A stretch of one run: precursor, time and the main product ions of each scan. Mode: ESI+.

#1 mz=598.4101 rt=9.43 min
# Dominant (50-100%)
123.0428 200.9516 309.1698
# Major (20-50%)
137.0582 178.0946 181.0850 226.9544 252.8770 277.1129 295.1426 311.1597 323.1494 351.1857 367.1703 371.1647 381.1801 394.8845 404.9156 595.3065 595.3890 595.4424 596.2996

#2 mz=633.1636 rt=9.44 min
# Dominant (50-100%)
123.0401 197.0792 221.1153 226.9522 598.4028 598.8926 599.4035
# Major (20-50%)
175.0343 184.8856 193.0841 249.1148 283.1093 341.1594 347.7881 352.8044 375.2878 571.3979 630.7733

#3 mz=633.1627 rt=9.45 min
# Dominant (50-100%)
137.0593 226.9530 598.3940
# Major (20-50%)
141.0496 184.8886 216.9220 235.0937 237.1178 238.1142 251.1254 301.0773 357.0642 599.4106

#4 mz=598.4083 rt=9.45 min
# Dominant (50-100%)
121.0631 153.0569 200.9524 226.9514 251.1255 265.1382 277.1406 336.9262 351.1775 367.1728 395.2080 530.8754 595.3169 596.3084
# Major (20-50%)
137.0596 179.1035 197.0790 225.0283 235.1336 311.1499 337.1606 355.1698 394.8846 414.7722 487.0341 596.6003

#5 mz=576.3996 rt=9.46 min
# Dominant (50-100%)
293.1339 573.2928 573.4080
# Major (20-50%)
115.0762 151.0757 183.0722 211.0952 239.0939 267.1175 277.1439 574.4270

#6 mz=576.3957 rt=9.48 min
# Dominant (50-100%)
137.0586 200.9519 216.9180 235.1331 237.1132 517.4100 573.2891 573.4241 574.4920
# Major (20-50%)
165.0886 193.0871 197.0769 219.1347 222.0928 285.1351 459.4203 574.3837

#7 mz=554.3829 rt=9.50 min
# Dominant (50-100%)
216.9249 226.9524 237.1107 251.1350 267.1218 295.1534 311.1459 351.1763 365.2002 551.3656 551.6282 552.2390
# Major (20-50%)
123.0416 195.0994 209.0782 265.1002 323.1411 353.2005 425.1828 437.2776 551.2726 551.4328 552.4194

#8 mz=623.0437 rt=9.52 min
# Dominant (50-100%)
540.0049
# Major (20-50%)
477.9890 558.0203
# Minor (5-20%)
331.9555 351.9574 393.9759 413.9787 415.9738 455.9884 457.9820 475.9999 541.0078 620.4118 621.4191
# Trace (0-5%)
353.9561 373.9716 391.9723 478.9943

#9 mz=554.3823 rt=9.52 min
# Dominant (50-100%)
123.0421 181.0854 226.9518 237.1094
# Major (20-50%)
137.0567 163.0706 193.0802 200.9516 209.0781 216.9262 251.0899 267.1247 279.1545 280.8992 293.1379 309.0974 309.1248 329.1551 365.1927 551.2443 551.3730 551.4152 551.6339

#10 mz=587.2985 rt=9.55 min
# Dominant (50-100%)
299.1382 301.1562
# Major (20-50%)
300.1411
# Minor (5-20%)
123.0408 302.1580
# Trace (0-5%)
122.0662 153.0537 158.9612 177.0882 184.8905 193.0862 197.0806 211.0978 237.1123 239.1190 240.1279 271.1411 273.1562 277.1475 284.8147 293.1440 303.1240 303.1605 371.3270 554.8725 585.3882 585.4648

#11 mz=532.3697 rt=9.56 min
# Dominant (50-100%)
123.0430 177.0879 197.0748 226.9554 529.4241 530.4173
# Major (20-50%)
137.0570 158.9636 181.0815 193.0867 200.9522 219.0994 223.0974 235.1252 320.8819 321.0916 341.1938 347.2566 385.1585 399.1995 453.7955 529.3299 530.5005

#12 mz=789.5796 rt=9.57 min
# Dominant (50-100%)
123.0431 197.0797 295.1437 311.1416 397.2729 787.5004
# Major (20-50%)
124.0845 137.0606 311.2666 342.1796 351.1850 363.1832 367.1710 375.2459 402.7762 455.2006 705.2864

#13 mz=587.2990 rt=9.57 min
# Dominant (50-100%)
299.1404 301.1562
# Major (20-50%)
300.1446
# Minor (5-20%)
123.0416 137.0578 149.0940 165.0531 179.0639 181.0877 223.0992 237.0859 253.1107 267.1194 277.1416 279.1187 284.1163 302.1558 529.4159 558.0205 587.2903
# Trace (0-5%)
197.0768 221.1201 244.8471 311.2062 585.3651

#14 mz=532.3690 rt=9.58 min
# Dominant (50-100%)
123.0431 137.0575 200.9579 209.0784 211.0965 218.9208 226.9593 291.2240 529.2722 529.4277 530.4279
# Major (20-50%)
151.0717 190.9230 195.0974 204.1112 235.1315 237.1119 269.1298 302.8205 333.1646 363.1756 529.4683 530.3066

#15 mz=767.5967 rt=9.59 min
# Dominant (50-100%)
357.2794
# Major (20-50%)
358.2820
# Minor (5-20%)
200.9538 226.9525 339.2730 359.2899
# Trace (0-5%)
123.0411 158.9638 176.1503 177.0917 189.1615 197.0782 217.2060 218.9196 242.8488 249.1441 253.1098 295.1500 301.2148 321.2540 323.1466 340.2728 355.2619 375.2886 385.1547 713.5342 714.5527 763.5662

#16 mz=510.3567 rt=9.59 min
# Dominant (50-100%)
123.0416 137.0570 158.9643 184.8904 209.0808 252.1261 256.2705 265.1384 267.1209 381.1859 383.2031 507.2620 508.2826
# Major (20-50%)
179.1048 193.0854 195.0981 197.0796 211.0904 216.9259 235.1293 251.1268 279.0893 306.8990 319.1888 321.1310 337.1728

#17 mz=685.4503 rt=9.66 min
# Dominant (50-100%)
123.0409 216.9227
# Major (20-50%)
137.0574 181.0882 195.1015 197.0826 226.9549 237.1101 251.1238 309.1712 325.1592 352.8113
# Minor (5-20%)
179.0660 179.1057 222.1242 223.0948 284.8099 307.1064

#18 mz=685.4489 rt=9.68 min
# Dominant (50-100%)
685.4394
# Minor (5-20%)
123.0408 195.0966 216.9200 223.0973 226.9536 309.1631 327.1359 340.1403 369.1853 683.3262
# Trace (0-5%)
90.9770 137.0539 138.0604 181.0818 197.0779 211.0910 218.9231 237.1081 269.1385 297.1285 310.1758 385.2237 628.5054 642.2430 683.3880 683.5352 683.5863

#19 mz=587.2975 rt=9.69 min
# Dominant (50-100%)
301.1554
# Major (20-50%)
299.1379
# Minor (5-20%)
123.0408 302.1595
# Trace (0-5%)
90.9786 135.0796 137.0572 165.0542 185.8887 191.0276 193.0828 222.0868 226.9524 237.1091 239.0930 252.8784 255.1424 273.1620 289.1536 300.1382 303.1621 315.1580 327.1383 336.1932 342.1589 399.2087 585.4546 587.3004

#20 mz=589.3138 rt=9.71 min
# Dominant (50-100%)
301.1553
# Minor (5-20%)
299.1425 302.1602
# Trace (0-5%)
90.9772 123.0424 137.0553 158.9621 179.0675 200.9523 205.0513 216.9287 226.9509 251.1281 253.1465 273.1596 284.8099 300.1484 300.8031 303.1588 326.1660 586.3506 586.4134

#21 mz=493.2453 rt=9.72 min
# Dominant (50-100%)
90.9769 123.0430 184.8882
# Major (20-50%)
179.0635 181.0810 190.8712 224.8320 235.0974 237.1093 237.1479 265.1111 267.1228 269.1378 273.7915 289.7935 318.7910 336.8002 394.1888

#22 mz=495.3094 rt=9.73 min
# Dominant (50-100%)
123.0416 184.8892
# Major (20-50%)
123.0807 127.0740 138.0641 173.0098 179.0744 185.8888 193.0852 209.0802 211.0945 219.1006 223.1343 235.1344 237.1077 242.8471 245.8450 251.1240 265.1053 267.1160 307.1534 318.7935 321.1662 349.1943 350.1696 363.7889 493.2418
# Minor (5-20%)
123.1152

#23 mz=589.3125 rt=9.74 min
# Dominant (50-100%)
301.1556
# Minor (5-20%)
123.0421 193.0859 216.9301 299.1400 302.1572 303.1574 311.1378 587.4702
# Trace (0-5%)
90.9757 153.0498 179.0720 184.8930 195.0622 252.8769 255.1205 320.8605 363.2511 523.2722 558.0156 587.3065

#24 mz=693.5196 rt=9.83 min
# Dominant (50-100%)
181.0853 183.0644 193.0764 216.9219 218.9162 226.9496 295.1191 311.1466 323.1489 353.2026 585.5027 691.3373 691.4592 691.5483
# Major (20-50%)
137.0591 243.0222 279.1231 351.1824 363.2077

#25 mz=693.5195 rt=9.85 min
# Dominant (50-100%)
123.0417 158.9643 200.9537 216.9249 226.9563 251.1249
# Major (20-50%)
137.0563 207.0996 209.0783 223.0989 235.1395 237.1076 240.0915 252.8807 309.1632 347.1687 349.1975 351.1791 355.2611 365.1597 379.2117 471.4334 581.3790 690.5034 691.5000

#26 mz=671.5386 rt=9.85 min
# Dominant (50-100%)
355.2625
# Major (20-50%)
309.2599 356.2633
# Minor (5-20%)
109.1005 123.0416 125.1014 132.9908 137.0961 147.1137 165.1297 181.0852 199.1506 200.9522 226.9531 227.1430 237.1104 245.1546 247.1706 263.2365 310.2581 310.2829 337.2504 338.2572 357.2758 437.2136 617.5045 635.5124 669.3445

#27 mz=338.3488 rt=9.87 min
# Dominant (50-100%)
69.0708 81.0702 83.0858 93.0702 95.0858 97.1017 100.0760 107.0854 135.1169
# Major (20-50%)
67.0552 71.0863 79.0549 86.0609 97.0653 109.1017 111.0806 111.1171 114.0917 121.1014 125.0968 128.1075 149.1330
# Minor (5-20%)
72.0821 83.0504 91.0526 139.1113 177.1655 296.3336

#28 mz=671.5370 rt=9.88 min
# Dominant (50-100%)
338.3425
# Major (20-50%)
321.3150 355.2640
# Minor (5-20%)
111.0793 111.1176 123.0417 139.1126 149.1347 153.1292 181.0817 195.0995 197.0804 200.9516 221.0800 221.1180 221.1529 226.9550 237.1496 245.1575 253.1042 253.1420 303.3065 309.2540 337.1632 337.2470 353.1618 356.2686 357.2767

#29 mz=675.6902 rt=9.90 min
# Dominant (50-100%)
338.3423
# Major (20-50%)
321.3158 339.3461
# Minor (5-20%)
83.0865 97.1005 109.1002 128.1074 135.1168 303.3051 322.3179
# Trace (0-5%)
95.0878 100.0747 121.1023 123.1162 125.0966 137.0571 139.1123 149.1337 163.1475 170.1546 195.1743 200.9507 205.1948 212.2012 226.2153 254.2492 304.3087 340.3489

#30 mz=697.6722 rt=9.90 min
# Dominant (50-100%)
360.3238
# Major (20-50%)
361.3269
# Minor (5-20%)
694.5020
# Trace (0-5%)
123.0471 137.0572 138.0647 158.9635 165.0935 177.0860 179.0708 184.8910 197.0814 221.1151 226.9509 237.1091 253.1062 256.1278 267.1225 311.1447 323.1462 360.2706 362.3358 365.1490 378.2023 423.1950 450.2477 695.3488 695.5378

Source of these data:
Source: Homo sapiens
MS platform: maXis
Study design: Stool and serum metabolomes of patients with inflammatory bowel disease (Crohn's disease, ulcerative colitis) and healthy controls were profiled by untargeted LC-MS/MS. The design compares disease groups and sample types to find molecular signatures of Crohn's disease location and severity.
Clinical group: ulcerative colitis
Material: feces
Study: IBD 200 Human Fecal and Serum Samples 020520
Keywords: human, fecal, IBD
MassIVE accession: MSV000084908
